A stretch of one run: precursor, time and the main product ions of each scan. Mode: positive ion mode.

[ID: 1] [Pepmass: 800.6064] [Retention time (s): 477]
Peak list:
86.0666;23
104.0807;112
124.9765;25
132.0771;44
184.0549;1000
185.0579;96
325.2053;23
797.5414;24
797.6277;51
798.5909;58
798.6375;41
800.6054;751

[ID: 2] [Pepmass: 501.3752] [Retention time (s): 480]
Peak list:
69.0038;503
71.0558;305
95.0524;373
97.0016;500
99.0935;302
103.0137;1000
131.0616;253
137.0368;351
145.0296;360
147.0957;292
164.9009;240
177.1100;289
185.1182;386
264.2544;237
268.2013;257
343.2039;273
361.2655;276
438.3384;240
483.3455;542
485.3282;669
486.3286;221
498.3270;299
499.3332;299
499.3698;575

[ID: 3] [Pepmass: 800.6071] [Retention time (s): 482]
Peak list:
86.0679;36
104.0804;169
124.9761;25
132.0795;49
184.0547;1000
185.0583;92
186.0584;21
361.2673;33
541.3676;37
542.3693;26
797.5379;22
797.6290;58
798.6251;51
800.6078;938

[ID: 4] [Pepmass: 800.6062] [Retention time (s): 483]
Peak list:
104.0803;151
132.0780;74
184.0551;1000
185.0586;132
186.0583;21
541.3715;38
738.5473;20
797.6262;72
798.6201;47
800.6059;987

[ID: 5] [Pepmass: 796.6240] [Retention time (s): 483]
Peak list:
104.0808;37
124.9764;23
132.0779;24
184.0549;1000
185.0578;54
796.6224;77

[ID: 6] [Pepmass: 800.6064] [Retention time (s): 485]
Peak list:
86.0677;27
104.0811;155
124.9759;26
132.0787;76
178.0883;24
184.0548;1000
185.0570;85
186.0604;23
361.2648;25
797.6283;69
798.6273;39
800.6085;933

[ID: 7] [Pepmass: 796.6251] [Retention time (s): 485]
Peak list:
104.0812;64
184.0551;1000
185.0567;65
796.6233;90

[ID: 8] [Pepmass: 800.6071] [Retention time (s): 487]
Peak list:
86.0679;25
104.0809;147
105.0837;16
124.9739;17
132.0790;60
184.0549;797
185.0598;63
186.0598;17
361.2648;23
797.5225;17
797.6276;67
798.6292;56
800.6069;1000

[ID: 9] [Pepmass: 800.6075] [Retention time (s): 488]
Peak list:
104.0807;224
124.9769;20
132.0777;67
184.0544;940
185.0583;110
361.2644;32
499.3699;20
797.6276;55
798.5379;19
798.6403;35
800.6071;1000

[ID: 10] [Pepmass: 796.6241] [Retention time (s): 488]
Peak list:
104.0803;61
124.9758;35
184.0550;1000
185.0571;53
737.5559;21
796.6252;78

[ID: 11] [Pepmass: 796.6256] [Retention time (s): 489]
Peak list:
86.0677;23
104.0810;78
132.0783;47
184.0548;1000
185.0570;65
796.6220;71

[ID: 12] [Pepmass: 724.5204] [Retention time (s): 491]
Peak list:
85.0723;65
91.0267;41
93.0431;85
104.0808;139
109.0766;42
119.0614;41
121.0743;40
127.1259;37
130.0065;39
132.0789;50
133.0801;74
141.1424;39
154.9902;41
171.0960;40
184.0539;139
195.1567;54
253.2756;39
266.2728;53
269.2022;68
279.2557;78
300.2068;127
325.2082;47
333.2365;49
361.2654;428
362.2660;135
364.2525;118
425.2946;48
438.2989;96
539.5004;1000
540.5032;499
541.5125;53
721.4290;60
721.4766;42
722.4739;55
722.5428;45
722.5895;44

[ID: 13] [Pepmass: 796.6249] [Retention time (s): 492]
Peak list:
104.0805;87
124.9765;20
132.0791;24
184.0547;1000
185.0573;57
796.6237;92

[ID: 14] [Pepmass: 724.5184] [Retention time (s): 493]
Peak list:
85.0729;43
95.0576;41
97.0370;38
104.0799;144
113.1064;49
119.0592;40
129.0336;58
132.0786;81
133.0798;76
145.0818;55
147.0947;66
149.0797;42
159.0983;63
177.1483;36
184.0550;208
203.1634;78
266.2702;39
279.2533;88
293.2729;40
300.2040;92
333.2298;70
361.2661;557
362.2701;126
364.2544;95
365.2074;43
365.2570;40
385.2359;36
403.2375;51
438.2920;84
537.4935;40
539.5020;1000
540.5052;358
541.5070;80
583.5120;62
721.4623;43
721.5833;37

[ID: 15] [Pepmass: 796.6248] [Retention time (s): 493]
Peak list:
104.0806;73
132.0784;32
184.0550;1000
185.0571;70
796.6257;81

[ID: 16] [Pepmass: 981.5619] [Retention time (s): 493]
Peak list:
93.0423;8
99.0908;10
184.0526;11
185.0622;8
193.0663;7
327.1811;7
341.1992;6
347.0914;10
361.2653;9
371.2066;11
373.1908;8
576.2322;6
591.4163;8
617.3758;7
619.3892;8
627.4436;7
675.4233;9
679.3379;39
680.3330;18
705.3459;24
706.3457;11
733.5887;6
737.5640;7
819.5161;17
820.5161;14
977.5533;8
977.6990;7
978.6337;14
978.7790;10
979.6716;13
981.5607;1000

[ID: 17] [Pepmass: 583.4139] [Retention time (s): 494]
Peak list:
105.0435;311
119.0604;639
121.0767;364
131.0620;329
133.0789;417
143.0639;570
145.0792;486
147.0953;381
157.0805;1000
158.0871;294
159.0962;569
169.0828;491
171.0976;599
173.1135;788
181.0817;300
183.0979;655
184.1056;260
185.1132;456
195.0993;459
197.1163;437
199.1292;466
207.1023;316
209.1165;651
211.1308;317
221.1160;495
221.1357;306
223.1314;433
233.1178;311
235.1331;286
247.1344;253
249.1487;346
251.1661;286
261.1508;380
263.1662;242
275.1656;347
283.1937;404

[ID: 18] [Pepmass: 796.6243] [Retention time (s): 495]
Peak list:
104.0813;73
124.9756;22
132.0787;38
184.0547;1000
185.0579;79
796.6240;86

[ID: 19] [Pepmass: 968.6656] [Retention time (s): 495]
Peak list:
97.0383;16
104.0810;64
105.0435;14
107.0593;16
132.0811;44
184.0586;27
314.0902;92
325.2014;35
542.3461;15
544.3621;688
545.3649;259
546.3645;53
562.3713;254
563.3718;99
564.3800;29
800.6038;22
966.6014;23
968.6644;1000

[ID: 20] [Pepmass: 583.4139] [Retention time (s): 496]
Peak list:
107.0598;512
119.0611;637
131.0617;307
133.0786;396
135.0941;312
143.0637;425
144.0696;251
145.0781;617
147.0938;378
157.0799;769
158.0869;253
159.0947;473
169.0827;396
171.0969;846
172.1008;264
173.1127;568
175.0918;279
183.0974;358
185.1145;530
195.0992;1000
197.1164;333
199.1297;386
207.1027;310
209.1173;790
211.1312;272
217.1435;378
221.1327;346
223.1310;693
260.1394;266
261.1508;516
263.1673;258
265.1803;284
274.1613;254
275.1672;576
558.0104;517
581.4082;371

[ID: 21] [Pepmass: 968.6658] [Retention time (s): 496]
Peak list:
104.0807;42
132.0818;25
137.0728;13
184.0562;12
307.2932;15
314.0862;59
315.1030;15
325.2080;28
341.2027;13
451.3233;12
544.3623;604
545.3665;188
546.3684;61
562.3742;209
563.3763;51
564.3737;17
768.5854;14
800.6067;17
965.6417;15
968.6640;1000

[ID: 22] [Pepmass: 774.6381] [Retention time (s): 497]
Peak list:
104.0808;32
132.0785;21
184.0549;1000
185.0581;67
731.4958;36

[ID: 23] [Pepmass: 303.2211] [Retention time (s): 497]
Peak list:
79.0247;228
81.0411;259
91.0266;246
93.0419;652
95.0584;419
105.0436;684
107.0597;966
109.0753;406
119.0614;1000
121.0409;148
121.0768;937
123.0567;169
123.0927;180
131.0624;443
133.0780;629
135.0938;525
137.0730;171
143.0638;179
145.0790;563
147.0962;621
149.0749;180
149.1110;250
157.0809;322
159.0963;640
161.1113;418
163.0932;236
163.1269;166
169.0818;151
171.0969;278
173.1125;283
175.1303;145
183.0988;225
187.1288;168
191.1246;226
197.1143;169
199.1335;165

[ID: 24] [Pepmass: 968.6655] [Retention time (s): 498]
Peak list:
96.0278;12
104.0797;84
132.0791;25
184.0569;23
187.0551;12
226.9356;16
260.2228;15
314.0931;72
321.3032;19
341.1927;20
409.0161;12
451.1806;12
452.3469;18
486.2979;15
544.3619;579
545.3646;228
546.3701;70
562.3732;273
563.3760;73
612.5481;14
641.4220;17
709.6190;12
800.6209;14
802.6235;14
894.6259;13
950.6603;13
965.5961;12
966.6143;19
966.6968;12
968.6640;1000

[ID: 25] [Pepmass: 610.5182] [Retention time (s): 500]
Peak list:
83.0559;87
85.0002;41
95.0581;57
97.0732;148
109.0763;44
119.0596;34
121.0754;47
133.0776;34
147.0935;44
149.1096;33
151.1306;40
159.0972;33
161.1094;34
163.1288;31
173.1113;32
177.1445;34
195.1591;36
202.1262;45
203.1628;41
217.1842;30
237.0591;61
255.1946;71
269.2142;43
297.1970;71
303.0967;30
307.1316;30
311.2588;32
325.2024;52
327.2173;46
339.1844;30
355.1819;34
409.3785;78
607.4020;194
608.4030;78
608.4823;31
610.5165;1000

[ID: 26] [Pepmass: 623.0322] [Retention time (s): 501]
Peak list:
269.9241;39
289.9320;52
290.9165;43
331.9448;100
333.9412;35
351.9524;64
353.9462;42
373.9572;47
393.9646;167
413.9712;109
415.9673;128
455.9818;152
457.9798;41
475.9904;169
477.9863;316
540.0042;789
541.0075;86
558.0147;262
623.0319;1000

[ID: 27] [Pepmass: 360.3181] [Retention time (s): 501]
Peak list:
77.0068;31
93.0427;75
95.0581;51
102.9263;35
105.0439;1000
106.0475;131
107.0572;34
109.0388;31
109.0719;43
119.0602;42
121.0768;37
122.0727;170
133.0788;68
135.0917;58
141.0687;27
143.0628;36
145.0774;68
147.0954;52
151.1103;26
157.0812;51
159.0945;69
161.1127;30
162.1111;45
169.0790;45
171.0971;31
173.1162;53
175.1299;29
179.0898;35
197.1137;53
201.1482;39
225.1552;33
256.2508;76
281.1772;28
344.2474;92
358.2055;28
360.3185;227

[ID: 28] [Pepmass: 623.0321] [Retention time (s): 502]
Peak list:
289.9332;68
290.9140;38
331.9438;91
351.9498;64
353.9462;49
373.9565;37
393.9648;192
395.9610;38
413.9715;113
415.9665;107
455.9821;151
457.9779;52
475.9895;169
477.9854;295
540.0037;809
541.0062;84
558.0145;275
623.0315;1000

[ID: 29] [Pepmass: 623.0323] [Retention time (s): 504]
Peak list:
269.9249;47
289.9309;63
325.2050;45
331.9438;97
333.9398;40
351.9524;83
393.9640;204
395.9608;37
413.9704;124
415.9683;122
455.9822;182
457.9797;45
475.9897;205
477.9858;355
478.9860;37
540.0040;875
541.0048;107
558.0151;274
623.0315;1000

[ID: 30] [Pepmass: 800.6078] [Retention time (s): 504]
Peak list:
86.0680;12
104.0805;158
124.9766;12
132.0788;64
178.0880;17
184.0551;487
185.0587;53
472.3557;15
544.3610;10
738.5445;12
797.6282;27
798.6418;21
800.6066;1000

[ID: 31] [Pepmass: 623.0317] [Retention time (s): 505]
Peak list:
289.9327;50
290.9161;39
331.9441;90
351.9514;62
373.9568;35
393.9643;165
413.9724;98
415.9669;99
455.9836;119
457.9809;42
475.9897;164
477.9851;305
478.9875;41
540.0042;815
541.0076;97
558.0148;262
623.0318;1000

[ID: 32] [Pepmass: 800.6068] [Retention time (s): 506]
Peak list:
104.0810;148
105.0841;10
132.0783;74
178.0882;20
184.0549;468
185.0581;43
186.0604;12
544.3693;10
797.6266;22
798.6390;22
800.6069;1000

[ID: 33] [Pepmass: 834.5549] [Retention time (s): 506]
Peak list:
71.0550;62
85.0718;133
99.0900;70
104.0802;50
113.1082;83
127.1235;120
141.1434;84
155.1596;100
169.1746;94
183.1922;44
184.0553;189
197.2082;63
211.2247;38
253.2752;120
254.2798;34
277.2062;109
278.2126;36
305.2013;649
306.2053;189
307.2056;38
309.3057;179
310.3097;57
332.2823;45
392.1992;36
392.2369;165
425.2986;76
631.5312;1000
632.5339;539
633.5352;118
649.5406;406
650.5427;177
651.5372;61
816.5391;97
817.5440;70
832.5885;118
832.7224;57

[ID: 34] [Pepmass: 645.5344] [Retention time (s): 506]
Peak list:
81.0420;39
109.0760;62
121.0778;43
262.2413;205
264.2560;558
265.2578;88
280.2518;262
281.2565;53
325.2038;203
326.2031;40
327.2182;127
339.1821;171
340.1884;77
341.2006;297
342.2032;83
343.2139;201
357.1951;56
359.2126;53
388.1987;59
499.4697;40
500.4802;305
501.4845;87
502.4947;721
503.4967;283
504.5090;47
518.4918;263
519.4958;96
520.5055;673
521.5090;293
522.5197;335
523.5207;81
624.4055;39
642.4210;353
642.5450;42
642.9263;155
643.4332;1000

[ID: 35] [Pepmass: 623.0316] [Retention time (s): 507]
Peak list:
269.9238;39
289.9316;60
331.9442;100
351.9511;80
353.9474;39
393.9647;202
413.9716;129
415.9662;113
455.9828;157
457.9767;47
475.9903;189
477.9860;315
478.9854;38
540.0038;847
541.0075;94
558.0154;266
621.4127;49
623.0315;1000

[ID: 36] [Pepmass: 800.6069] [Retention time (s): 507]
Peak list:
86.0668;13
104.0811;165
105.0839;13
132.0789;71
178.0890;16
184.0549;396
185.0585;42
472.3551;12
544.3618;11
797.5389;9
797.6268;29
798.6360;25
800.6077;1000

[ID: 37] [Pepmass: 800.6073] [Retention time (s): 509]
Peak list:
86.0678;22
104.0809;205
105.0848;11
124.9758;12
132.0791;95
178.0898;15
184.0549;481
185.0587;37
544.3624;11
797.6254;23
798.5405;12
798.6409;21
800.6071;1000

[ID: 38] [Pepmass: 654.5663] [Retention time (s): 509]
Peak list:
84.9994;90
111.0888;25
121.0774;19
133.0784;27
135.0931;27
144.0789;36
201.1467;22
209.1750;18
213.0967;21
237.2095;23
239.2267;21
257.2230;19
260.2232;24
269.1561;20
319.1826;21
323.1873;22
327.2195;26
329.2006;19
335.2457;66
339.1879;34
339.2442;120
341.1963;56
343.2120;41
355.1795;36
356.1833;22
357.1978;28
367.1786;20
395.2179;20
398.3159;33
491.2792;21
651.3840;19
651.4760;19
652.4373;26
652.4908;38
652.5504;76
654.5698;1000

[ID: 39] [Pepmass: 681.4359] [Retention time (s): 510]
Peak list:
84.9982;80
85.0712;27
144.0794;32
147.0944;37
147.9950;26
169.0806;35
169.9746;33
229.1049;30
232.0421;26
271.1151;27
285.2678;47
327.2183;32
329.1973;44
339.2452;53
341.2032;48
344.2218;29
359.2069;31
367.2754;45
369.1962;187
370.1983;77
371.2019;32
383.2103;27
398.2004;31
399.2062;29
422.3256;48
429.2187;91
430.2256;40
621.4260;48
622.4084;30
623.4135;52
678.4445;76
678.5701;85
679.4109;67
679.4534;101
679.5453;42
681.4328;1000

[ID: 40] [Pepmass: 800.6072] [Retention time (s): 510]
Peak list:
86.0677;12
104.0807;182
105.0843;13
132.0789;92
178.0872;20
184.0547;458
185.0577;40
472.3611;10
797.6299;20
798.6373;32
800.6077;1000

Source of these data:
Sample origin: Sarcophyton glaucum
MS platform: maXis
Sample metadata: extract: dichloromethane-methanol (1:1); method: C18 reverse phase, ESI positive, maXis; strain: S. glaucum clade F; latitude and longitude as deposited: 7.83 N, 134.52 E; material: soft coral crude extract
Study: Sarcophyton coral samples from Palau
Keywords: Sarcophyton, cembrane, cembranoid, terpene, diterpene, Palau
